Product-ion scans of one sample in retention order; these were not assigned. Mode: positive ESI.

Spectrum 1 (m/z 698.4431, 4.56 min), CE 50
127.0866 | 21
228.4027 | 100
228.4355 | 72
350.2521 | 12
678.6849 | 12

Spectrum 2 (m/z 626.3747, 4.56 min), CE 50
70.0649 | 86
82.1187 | 56
86.0966 | 86
88.0473 | 51
136.0758 | 100
162.0654 | 51
173.1289 | 65
272.3058 | 55

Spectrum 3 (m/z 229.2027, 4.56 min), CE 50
70.0650 | 100
86.0963 | 3
116.0706 | 3

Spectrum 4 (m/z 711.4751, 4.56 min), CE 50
127.0867 | 100
129.0658 | 85
494.2879 | 92
657.7640 | 87

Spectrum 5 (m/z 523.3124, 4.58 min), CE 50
70.0653 | 100
96.9332 | 52
130.0699 | 51
283.3103 | 54

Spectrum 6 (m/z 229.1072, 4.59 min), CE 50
70.0650 | 100
86.0963 | 4
116.0704 | 4

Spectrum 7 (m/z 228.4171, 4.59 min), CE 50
70.0650 | 100
86.0963 | 4
116.0705 | 4
127.0864 | 2
211.1441 | 3

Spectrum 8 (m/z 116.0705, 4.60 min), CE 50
70.0650 | 100
116.0705 | 17

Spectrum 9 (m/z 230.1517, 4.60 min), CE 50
70.0650 | 100
71.0683 | 49
86.0962 | 4
87.0996 | 3
116.0705 | 4
117.0742 | 4

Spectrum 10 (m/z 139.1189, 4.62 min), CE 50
46.0642 | 8
47.0532 | 23
92.1100 | 100
121.0393 | 5

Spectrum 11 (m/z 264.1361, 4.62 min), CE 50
70.0650 | 100
71.0683 | 36

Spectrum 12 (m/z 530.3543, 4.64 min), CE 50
70.0651 | 100
72.0808 | 26
86.0963 | 55
491.9683 | 18

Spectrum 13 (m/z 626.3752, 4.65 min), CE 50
70.0648 | 8
82.9504 | 6
86.0961 | 8
228.3946 | 15
228.4253 | 100

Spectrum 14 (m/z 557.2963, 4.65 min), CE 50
70.0650 | 100
95.1099 | 25
140.9876 | 25
363.2515 | 22

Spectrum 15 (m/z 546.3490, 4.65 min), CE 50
70.0648 | 100
86.0962 | 45
229.1534 | 27
424.3744 | 27

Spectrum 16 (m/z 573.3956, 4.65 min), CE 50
85.9790 | 5
122.3785 | 6
166.7368 | 6
228.3951 | 20
228.4262 | 100
315.8472 | 6
537.2864 | 7

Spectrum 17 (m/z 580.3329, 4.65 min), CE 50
70.0650 | 22
97.2347 | 7
130.2495 | 8
184.3342 | 7
228.4078 | 100
228.4402 | 27

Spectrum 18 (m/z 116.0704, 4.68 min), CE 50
70.0650 | 100
116.0705 | 19

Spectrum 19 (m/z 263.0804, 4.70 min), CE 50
70.0650 | 100

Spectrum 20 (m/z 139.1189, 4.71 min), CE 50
46.0644 | 7
47.0532 | 18
92.1102 | 100
139.1205 | 5

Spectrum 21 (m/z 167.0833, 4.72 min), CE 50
103.0544 | 3
104.0575 | 16
108.0528 | 3
120.0807 | 16
121.0842 | 100
132.0527 | 3

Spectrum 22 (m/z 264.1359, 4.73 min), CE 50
70.0650 | 100
71.0683 | 37

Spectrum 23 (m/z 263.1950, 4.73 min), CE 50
70.0650 | 100

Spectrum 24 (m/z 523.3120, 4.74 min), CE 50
80.9261 | 28
86.0965 | 36
120.0812 | 100
130.1355 | 26
135.0157 | 25
282.2399 | 24
418.7886 | 30

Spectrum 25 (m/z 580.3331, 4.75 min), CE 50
70.0649 | 37
90.7684 | 7
92.9764 | 6
103.2970 | 7
111.5017 | 7
148.6586 | 6
228.4096 | 100
228.4403 | 16

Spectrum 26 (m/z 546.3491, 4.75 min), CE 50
63.0486 | 12
70.0649 | 89
72.1622 | 11
86.0961 | 12
174.3630 | 12
228.4010 | 86
228.4330 | 100

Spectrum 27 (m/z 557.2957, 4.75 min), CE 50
59.5582 | 15
59.7748 | 13
70.0652 | 29
104.1800 | 13
169.5899 | 13
225.4269 | 15
227.2090 | 15
228.4071 | 100
228.4392 | 28

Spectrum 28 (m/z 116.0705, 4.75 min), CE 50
70.0650 | 100
116.0705 | 19

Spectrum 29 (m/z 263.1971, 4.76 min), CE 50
70.0650 | 100

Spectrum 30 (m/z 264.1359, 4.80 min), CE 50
70.0650 | 100
71.0683 | 36

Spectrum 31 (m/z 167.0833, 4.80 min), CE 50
94.0732 | 2
103.0543 | 2
104.0574 | 15
108.0524 | 2
120.0805 | 16
121.0842 | 100
132.0526 | 3

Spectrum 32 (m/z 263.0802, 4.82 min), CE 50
70.0650 | 100

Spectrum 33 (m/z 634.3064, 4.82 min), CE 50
70.0650 | 100
120.5551 | 19
131.5831 | 19
149.7648 | 16
154.6786 | 16
228.4006 | 54
228.4325 | 78
241.3864 | 16
255.4503 | 16
529.0966 | 16
538.0369 | 17

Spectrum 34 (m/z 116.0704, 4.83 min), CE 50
70.0650 | 100
116.0705 | 19

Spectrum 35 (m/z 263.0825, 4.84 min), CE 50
70.0650 | 100

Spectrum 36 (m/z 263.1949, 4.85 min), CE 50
70.0650 | 100
228.4169 | 2

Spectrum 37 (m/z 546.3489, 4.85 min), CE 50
70.0651 | 27
89.7719 | 6
120.0803 | 14
132.2280 | 6
154.2098 | 7
228.4175 | 100
239.5493 | 6
501.4205 | 7

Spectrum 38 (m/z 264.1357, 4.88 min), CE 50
70.0650 | 100
71.0683 | 36

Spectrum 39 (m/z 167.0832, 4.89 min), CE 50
94.0732 | 2
103.0543 | 3
104.0573 | 14
108.0526 | 3
120.0807 | 15
121.0842 | 100
132.0524 | 3

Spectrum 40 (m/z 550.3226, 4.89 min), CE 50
70.0649 | 100
109.0155 | 17
239.0038 | 13
263.1404 | 15

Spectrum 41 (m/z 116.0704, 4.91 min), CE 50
70.0650 | 100
116.0705 | 20

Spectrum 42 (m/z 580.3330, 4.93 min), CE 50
70.0649 | 68
74.5261 | 13
78.6673 | 13
102.2431 | 15
214.5331 | 11
228.3680 | 20
228.4184 | 100
228.4660 | 15
494.0135 | 14
515.4891 | 13

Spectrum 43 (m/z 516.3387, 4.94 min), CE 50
63.9120 | 26
70.0651 | 100
82.9330 | 26
86.0964 | 36
116.0697 | 48
244.9165 | 27

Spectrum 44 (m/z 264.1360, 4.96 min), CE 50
70.0650 | 100
71.0683 | 37

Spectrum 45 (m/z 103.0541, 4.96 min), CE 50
77.0385 | 24
85.0496 | 1
86.0962 | 6
95.0491 | 15
103.0541 | 100

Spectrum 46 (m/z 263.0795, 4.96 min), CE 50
70.0650 | 100

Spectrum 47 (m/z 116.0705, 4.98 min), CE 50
70.0650 | 100
116.0705 | 20

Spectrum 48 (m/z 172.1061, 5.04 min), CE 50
61.0106 | 5
92.1225 | 4
109.0746 | 13
126.1008 | 100

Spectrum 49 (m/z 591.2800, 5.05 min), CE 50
62.9879 | 8
70.0652 | 16
72.2144 | 7
86.1303 | 7
203.3195 | 8
228.4171 | 100
409.5035 | 8

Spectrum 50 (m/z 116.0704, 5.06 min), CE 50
70.0650 | 100
116.0705 | 18

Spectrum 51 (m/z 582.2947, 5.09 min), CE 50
62.2298 | 20
70.0650 | 100
91.5739 | 18
115.3947 | 18
117.5423 | 21
194.0216 | 19
228.3477 | 20
228.3880 | 61
228.3996 | 69
228.4470 | 61
228.5005 | 25
228.5358 | 19

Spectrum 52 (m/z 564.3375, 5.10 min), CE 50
70.0652 | 100
71.0776 | 30
95.0858 | 38
121.9105 | 33
356.8460 | 32
420.0494 | 36
503.3434 | 32
508.8595 | 40

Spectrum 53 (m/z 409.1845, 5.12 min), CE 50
85.0485 | 43
86.0964 | 64
243.0137 | 53
398.1848 | 49
409.1884 | 100

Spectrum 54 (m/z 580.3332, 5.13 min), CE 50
70.0649 | 69
72.2921 | 15
77.5808 | 14
80.3049 | 16
82.4773 | 13
83.3873 | 13
85.7143 | 15
86.8011 | 13
102.5882 | 15
194.3915 | 15
228.4245 | 100

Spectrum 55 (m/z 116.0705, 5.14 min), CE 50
70.0650 | 100
116.0705 | 20

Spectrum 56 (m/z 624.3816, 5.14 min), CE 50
70.0653 | 100
91.1065 | 61
254.1631 | 73
295.2934 | 63

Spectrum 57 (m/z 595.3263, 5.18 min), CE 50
104.1162 | 80
198.1346 | 68
259.1459 | 100
276.1729 | 100

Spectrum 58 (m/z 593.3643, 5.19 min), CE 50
84.0807 | 36
91.0542 | 39
259.1447 | 100
276.1689 | 94
276.7262 | 48
368.1471 | 43

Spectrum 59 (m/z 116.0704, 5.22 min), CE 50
70.0650 | 100
116.0705 | 20

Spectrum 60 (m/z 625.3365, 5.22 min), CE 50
67.0751 | 94
117.0860 | 100
117.9415 | 83
544.9036 | 93

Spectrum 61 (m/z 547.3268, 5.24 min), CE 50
70.0651 | 100
97.1216 | 61
140.0272 | 72
243.2976 | 66

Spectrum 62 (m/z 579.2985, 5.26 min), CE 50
108.0282 | 14
181.6131 | 12
228.4030 | 100
228.4357 | 70
262.6738 | 14

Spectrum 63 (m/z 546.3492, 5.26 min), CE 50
60.0720 | 35
70.0651 | 100
72.0805 | 43
86.0964 | 46
135.1116 | 36
152.0118 | 34
218.8876 | 33
496.3572 | 38

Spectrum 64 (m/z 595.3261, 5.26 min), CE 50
84.0807 | 62
91.0543 | 89
217.1365 | 33
259.1442 | 100
276.1692 | 87
567.6135 | 29

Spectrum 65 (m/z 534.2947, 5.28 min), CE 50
58.6464 | 21
59.7373 | 20
69.6953 | 18
70.0651 | 21
82.5535 | 20
99.8143 | 19
228.4043 | 100
228.4352 | 48
380.9353 | 21

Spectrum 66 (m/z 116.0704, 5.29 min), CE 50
70.0650 | 100
116.0705 | 21

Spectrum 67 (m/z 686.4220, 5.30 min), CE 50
84.0808 | 13
116.0708 | 20
213.1230 | 100

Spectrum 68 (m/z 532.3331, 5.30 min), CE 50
65.6418 | 5
70.0651 | 21
94.0439 | 5
228.4175 | 100
476.6788 | 6

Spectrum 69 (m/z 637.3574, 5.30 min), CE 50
70.0652 | 100
72.0809 | 25
93.8705 | 19
213.1230 | 48

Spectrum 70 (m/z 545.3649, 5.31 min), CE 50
70.0650 | 56
72.0806 | 45
211.1442 | 77
228.1714 | 100
519.4179 | 40

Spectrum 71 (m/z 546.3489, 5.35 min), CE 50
70.0650 | 70
72.0808 | 40
77.9207 | 25
86.0965 | 76
116.0707 | 100
211.1430 | 32
228.1710 | 53
232.9952 | 26
418.0251 | 33
478.1735 | 30

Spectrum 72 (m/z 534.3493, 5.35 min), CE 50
58.8958 | 51
70.0652 | 64
72.0808 | 74
121.0982 | 51
159.1127 | 100
283.7191 | 57
340.0733 | 56
405.6660 | 67

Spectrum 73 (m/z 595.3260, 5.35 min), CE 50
73.6960 | 9
123.2582 | 12
155.9107 | 10
206.7234 | 10
228.4170 | 100
323.4533 | 11

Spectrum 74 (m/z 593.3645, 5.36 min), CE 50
98.4880 | 13
118.1012 | 13
228.3985 | 35
228.4294 | 100

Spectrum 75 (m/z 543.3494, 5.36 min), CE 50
70.0652 | 100
209.1293 | 59
305.3441 | 43
518.5673 | 49

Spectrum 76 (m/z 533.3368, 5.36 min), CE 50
70.0650 | 100
72.0811 | 55
84.9379 | 30
116.0711 | 72
216.1410 | 32

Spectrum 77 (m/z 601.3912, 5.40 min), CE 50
84.0811 | 50
86.0964 | 90
127.0860 | 30
211.1442 | 100
221.1431 | 31
228.1706 | 91
250.2018 | 34

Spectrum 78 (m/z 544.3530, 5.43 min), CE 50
84.0808 | 51
127.0863 | 86
211.1437 | 86
228.1709 | 100

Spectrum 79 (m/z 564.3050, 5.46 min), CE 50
70.0653 | 84
438.7744 | 80
498.1611 | 100

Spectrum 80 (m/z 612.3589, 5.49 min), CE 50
70.0651 | 100
72.0809 | 54
86.0963 | 68
95.0692 | 38
106.0581 | 35
159.1123 | 65
397.9355 | 39
453.2222 | 38

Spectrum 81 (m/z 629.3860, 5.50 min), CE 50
70.0650 | 100
215.0901 | 47
341.3816 | 46
366.0744 | 42

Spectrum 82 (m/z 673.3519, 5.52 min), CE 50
81.3884 | 15
120.1489 | 14
145.8702 | 15
204.6187 | 18
228.4106 | 100
267.6926 | 14

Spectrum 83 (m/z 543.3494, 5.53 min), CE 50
70.0650 | 100
86.0602 | 49
86.0961 | 50
111.9670 | 39
118.8943 | 28
209.1286 | 87
226.1553 | 98
503.0087 | 35

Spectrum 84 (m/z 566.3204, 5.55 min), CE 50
70.0650 | 26
71.6791 | 23
120.2018 | 25
207.2691 | 28
219.9816 | 30
228.4225 | 100
229.7135 | 31

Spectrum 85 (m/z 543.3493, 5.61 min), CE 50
74.8857 | 8
127.2650 | 7
159.7966 | 7
185.3967 | 7
228.3953 | 21
228.4265 | 100

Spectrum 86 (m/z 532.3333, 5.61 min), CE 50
67.2039 | 6
118.0846 | 8
182.8950 | 6
211.7110 | 7
228.4171 | 100
235.9644 | 7
295.6292 | 7

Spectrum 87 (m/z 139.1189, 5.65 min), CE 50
47.0531 | 11
74.0867 | 14
92.1102 | 100
123.0617 | 5

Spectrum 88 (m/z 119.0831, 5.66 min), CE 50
58.0650 | 37
59.0685 | 49
59.0729 | 70
60.0762 | 100
103.0542 | 4

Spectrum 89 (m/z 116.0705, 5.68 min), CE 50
70.0650 | 100
116.0705 | 19

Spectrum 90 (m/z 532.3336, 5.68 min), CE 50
64.0034 | 9
82.9585 | 10
92.2635 | 12
95.3766 | 13
103.6767 | 11
224.6418 | 10
228.4174 | 100
330.5172 | 11
449.9745 | 11

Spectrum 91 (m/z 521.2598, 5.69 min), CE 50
86.0963 | 93
120.8576 | 70
128.9154 | 100
461.7125 | 78

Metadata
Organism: Escherichia coli
Mass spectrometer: Thermo Orbitrap Exploris 240
Sample: time: 4 h; treatment: untreated growth control; material: culture supernatant; strain: clinical isolate
Title: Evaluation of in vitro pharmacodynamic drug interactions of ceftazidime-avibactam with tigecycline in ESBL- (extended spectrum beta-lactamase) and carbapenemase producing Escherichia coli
